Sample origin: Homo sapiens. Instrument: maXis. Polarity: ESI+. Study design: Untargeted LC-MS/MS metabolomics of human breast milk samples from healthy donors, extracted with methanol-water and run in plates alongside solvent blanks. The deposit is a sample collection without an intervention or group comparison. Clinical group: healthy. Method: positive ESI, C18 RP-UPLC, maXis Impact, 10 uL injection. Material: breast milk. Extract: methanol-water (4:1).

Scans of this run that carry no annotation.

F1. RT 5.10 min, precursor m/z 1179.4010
strong, over 15% | 183.150 198.124 203.122 211.144 226.118 227.121 323.170 327.163 341.181 436.255 511.286 905.487
weak, up to 15% | 115.088 342.184 598.302 624.369 946.529 1059.619

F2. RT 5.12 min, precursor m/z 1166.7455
strong, over 15% | 183.149 197.130 198.125 203.119 211.144 226.118 323.171 354.174 408.261 436.253 507.223 511.285 598.301 624.374 640.375 697.366 946.531 1143.654

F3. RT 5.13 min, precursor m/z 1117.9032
strong, over 15% | 115.088 183.150 197.127 198.123 211.145 226.119 227.122 245.127 323.170 327.169 408.261 410.238 436.252 453.248 470.242 511.285 566.325 624.372

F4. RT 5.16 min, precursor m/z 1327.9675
strong, over 15% | 183.149 211.144 226.118 226.158 268.129 286.139 323.169 371.227 381.214 399.224 436.255 437.258 511.284 598.303 624.370 1059.622 1060.591 1143.654

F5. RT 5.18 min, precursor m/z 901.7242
strong, over 15% | 110.073 155.119 169.133 183.149 197.129 198.127 203.121 211.144 217.134 226.119 226.154 323.171 354.177 436.257 507.222 598.300 624.374 697.370

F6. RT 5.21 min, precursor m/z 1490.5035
strong, over 15% | 211.143 226.119 268.128 286.140 367.237 399.225 410.241 436.257 437.257 624.375 776.475 862.473 922.020 1072.604 1167.595 1363.725 1364.737 1365.726

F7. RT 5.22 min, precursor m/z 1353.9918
strong, over 15% | 183.150 211.143 226.118 244.167 268.166 318.144 367.231 410.242 437.213 453.248 465.212 566.330 578.299 584.306 682.363 1167.603 1171.621 1172.609

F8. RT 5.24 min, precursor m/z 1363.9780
strong, over 15% | 183.148 211.142 226.119 244.165 268.170 340.160 345.176 367.231 410.240 436.254 453.246 473.237 566.337 623.284 676.430 682.376 682.872 1363.982

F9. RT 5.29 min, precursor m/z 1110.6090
strong, over 15% | 115.087 169.133 183.150 211.144 226.118 227.118 268.167 282.186 323.169 340.163 354.174 410.240 436.254 437.257 453.243 511.286 624.375
weak, up to 15% | 245.131

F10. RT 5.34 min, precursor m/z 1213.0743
strong, over 15% | 169.133 183.149 198.122 211.145 226.118 282.187 309.155 323.169 340.166 367.233 410.241 436.254 453.243 480.313 566.334 624.369 862.464 1143.646

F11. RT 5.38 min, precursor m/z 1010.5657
strong, over 15% | 169.096 169.131 183.149 198.123 211.143 226.118 226.149 268.168 282.181 323.172 340.173 354.177 410.244 436.260 453.244 511.290 624.369 862.482

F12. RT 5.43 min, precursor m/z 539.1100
strong, over 15% | 539.108
weak, up to 15% | 124.123 251.007 259.948 328.963 342.158 361.169 365.035 394.879 399.076 450.087 452.984 480.109 481.096 488.000 509.102 523.091 537.087
